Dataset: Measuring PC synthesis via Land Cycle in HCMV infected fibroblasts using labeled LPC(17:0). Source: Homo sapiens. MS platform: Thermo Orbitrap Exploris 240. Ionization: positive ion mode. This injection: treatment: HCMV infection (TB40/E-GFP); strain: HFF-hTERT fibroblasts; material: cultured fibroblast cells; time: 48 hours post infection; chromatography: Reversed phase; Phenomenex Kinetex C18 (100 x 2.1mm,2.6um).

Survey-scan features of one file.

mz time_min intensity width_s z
365.3051 6.63 9.4e4 5 -
943.4828 6.63 7.4e4 5 -
736.4905 6.64 2.9e5 4 1
782.4937 6.64 2.0e5 13 -
938.6694 6.64 1.4e5 5 1
714.5046 6.65 5.7e5 7 1
688.4914 6.65 5.1e5 8 1
512.5036 6.65 2.4e5 6 1
710.4731 6.65 2.0e5 6 1
826.5953 6.65 1.5e5 25 -
548.4667 6.65 1.3e5 6 -
676.5268 6.65 1.1e5 8 -
888.4991 6.65 1.0e5 4 -
800.5193 6.65 8.1e4 8 -
480.4176 6.65 8.0e4 3 -
732.4550 6.65 7.4e4 5 -
660.4898 6.65 6.9e4 6 -
777.6118 6.65 6.7e4 4 -
712.4916 6.66 2.8e5 5 1
716.5672 6.66 2.6e5 4 1
916.5907 6.66 1.2e5 6 1
824.5493 6.66 1.0e5 8 -
485.2727 6.66 9.6e4 26 -
856.5080 6.66 6.0e4 9 -
701.2541 6.66 5.7e4 4 -
857.5160 6.66 5.6e4 6 -
738.5485 6.67 4.1e5 4 1
1231.7627 6.67 1.4e5 3 1
722.5683 6.67 1.2e5 6 -
734.4723 6.67 9.7e4 4 -
650.5357 6.67 8.9e4 3 -
790.5949 6.67 8.1e4 6 -
737.5878 6.67 7.9e4 4 -
810.4783 6.67 6.6e4 4 -
531.2716 6.67 6.5e4 9 -
871.6978 6.68 2.6e5 3 -
1209.7829 6.68 2.5e5 5 -
767.5411 6.68 1.7e5 8 -
786.5288 6.68 1.4e5 6 -
698.5569 6.68 1.3e5 4 -
